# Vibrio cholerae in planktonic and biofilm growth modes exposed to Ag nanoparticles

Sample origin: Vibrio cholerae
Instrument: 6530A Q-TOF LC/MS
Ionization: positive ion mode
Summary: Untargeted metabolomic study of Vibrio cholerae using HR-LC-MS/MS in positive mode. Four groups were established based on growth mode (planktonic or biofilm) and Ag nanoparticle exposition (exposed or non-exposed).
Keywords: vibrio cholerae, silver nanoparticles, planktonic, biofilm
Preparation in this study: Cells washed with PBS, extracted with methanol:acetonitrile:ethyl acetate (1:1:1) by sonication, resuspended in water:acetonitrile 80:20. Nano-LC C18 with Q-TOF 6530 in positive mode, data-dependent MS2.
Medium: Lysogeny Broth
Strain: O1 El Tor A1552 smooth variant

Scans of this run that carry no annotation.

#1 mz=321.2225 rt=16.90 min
62.0618/5  102.0910/16  123.1141/22  145.0441/5  202.1015/8  263.7582/100

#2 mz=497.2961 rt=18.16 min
69.0383/16  89.0575/8  101.0580/5  107.0834/17  125.0996/22  215.1278/100  257.1584/8

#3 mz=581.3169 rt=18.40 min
87.1180/9  99.0393/59  133.0840/17  171.0886/5  175.9276/6  215.1290/100  252.2308/21  252.2861/6  259.1554/29

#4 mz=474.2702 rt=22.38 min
55.0599/8  73.0290/5  111.0798/13  134.0720/5  138.0693/9  139.0760/12  139.1119/4  157.0438/15  157.0857/6  197.1139/11  215.1295/100  258.1736/4  286.1791/17  421.2933/6

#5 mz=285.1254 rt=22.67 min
133.0872/5  158.0833/11  172.1163/15  187.0156/4  243.0859/6  243.9641/8  285.1258/100

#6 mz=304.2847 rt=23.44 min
56.0502/28  57.0698/18  81.0734/24  107.0874/19  118.0856/100  175.0068/22  286.2752/36

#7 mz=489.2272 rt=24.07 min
55.0472/17  85.0232/10  105.0689/100  119.0518/24  157.1008/8  201.1139/5  309.8532/14  348.1720/8

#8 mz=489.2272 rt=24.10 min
71.0486/3  77.0343/4  79.0535/15  83.0458/10  85.0284/18  93.0686/5  95.0554/5  103.0489/3  105.0683/100  106.0736/7  131.0771/6  249.1063/4

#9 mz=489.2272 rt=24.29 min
55.0532/7  57.0317/3  79.0500/7  83.0490/17  85.0267/3  101.0620/6  105.0692/100  111.0366/8  119.0502/17  121.0649/2  145.0994/6  189.0215/4  249.1204/3

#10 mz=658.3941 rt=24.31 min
55.0151/3  67.0500/30  69.0334/4  73.0302/6  81.0621/16  83.0450/17  93.0655/21  95.0846/7  105.0694/100  111.0711/15  113.0611/3  114.0858/4  121.0648/62  129.0534/11  131.0835/9  166.1528/6  175.1412/17  208.2124/4  209.1888/11  218.1962/4  226.2122/18  229.0043/9  236.1954/6  248.1685/4  254.2087/16

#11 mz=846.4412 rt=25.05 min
69.0354/7  91.0540/16  103.0502/5  107.0742/12  115.1305/2  119.0845/100  120.0888/7  135.0807/33  169.0939/3

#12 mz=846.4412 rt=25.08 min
69.0338/6  85.0231/5  91.0552/5  107.0772/14  117.0686/8  119.0860/100  120.0863/5  129.0540/7  133.0646/9  135.0807/54  145.0965/10  147.0605/3

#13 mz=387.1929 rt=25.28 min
55.0514/6  57.0686/10  71.0478/7  77.0378/3  83.0472/11  101.0597/12  119.0443/11  133.0950/4  175.0142/100  181.0201/4  227.0502/6  231.0789/17  275.0692/16  292.2010/2  331.1316/60

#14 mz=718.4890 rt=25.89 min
56.0480/2  85.0954/3  88.0752/4  122.0795/20  256.2620/37  286.2742/3  304.2856/100  305.2947/6

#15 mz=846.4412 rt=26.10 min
61.0257/5  69.0300/24  111.0456/13  119.0861/100  135.0789/37  135.1147/11  263.1337/5

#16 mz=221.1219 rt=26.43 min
57.0696/100  71.0470/3  111.0422/6  123.1103/5  125.0573/19  137.0600/32  161.0911/12  165.0496/7  175.1115/15  206.1250/3

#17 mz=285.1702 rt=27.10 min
57.0305/5  83.0834/15  88.0737/8  104.9836/26  121.0107/100  121.0934/5  203.0929/38

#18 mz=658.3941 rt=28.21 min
55.0527/4  69.0324/4  83.0492/4  83.0839/4  85.0296/2  91.0527/15  105.0697/2  107.0841/18  119.0844/100  120.0876/8  129.0492/3  135.0806/47  147.0662/10  159.1180/3  161.0950/2  208.1715/12  226.1854/4  226.2495/2  244.2498/4  486.9897/2

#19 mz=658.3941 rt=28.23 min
57.0327/3  81.0333/3  83.0501/4  85.0284/11  103.0391/4  107.0813/7  111.0453/4  115.0766/4  119.0843/100  129.0510/7  133.0582/5  135.0784/38  181.1535/2  198.1896/3  208.1687/5  226.1732/5  244.2642/3  272.2578/7  362.3108/3

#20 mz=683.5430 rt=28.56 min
55.0199/19  57.0677/13  59.0160/7  83.0843/14  147.0642/19  243.0746/9  324.9806/9  341.0155/11  353.2600/100  384.9564/6

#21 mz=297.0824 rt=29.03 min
57.0693/21  69.0772/3  71.0811/10  116.1020/8  248.9895/8  256.2654/100  265.0108/9  281.0455/23

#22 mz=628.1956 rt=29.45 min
73.0475/100  81.0661/4  147.0633/10  149.0426/10  207.0277/44  223.0610/40  248.9854/5  250.9780/12  251.1669/2  265.0091/10  266.9980/94  268.7930/7  281.0520/73  281.7762/4  300.2947/4  324.9781/4  325.7209/2  339.0330/5  341.0136/24  355.0712/29  400.9841/2

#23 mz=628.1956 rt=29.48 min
69.0651/2  70.0639/4  73.0465/100  115.0345/5  119.0262/4  147.0662/12  149.0477/3  207.0331/29  223.0668/18  250.9644/4  265.0116/6  266.9989/63  281.0498/86  324.9867/2  325.9821/4  339.0386/9  341.0086/27  355.0709/15

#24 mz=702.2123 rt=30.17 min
56.0162/9  73.0484/100  147.0651/29  207.0300/68  221.0874/13  224.0602/10  265.0224/19  266.9946/31  268.9865/15  281.0473/13  284.2553/15  324.9791/7  328.0964/4  339.0295/9  341.0139/34  355.0672/32

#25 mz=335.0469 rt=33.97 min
209.9915/37  210.9839/16  222.9757/16  224.9946/100  225.2819/15  248.9911/12  252.9790/14
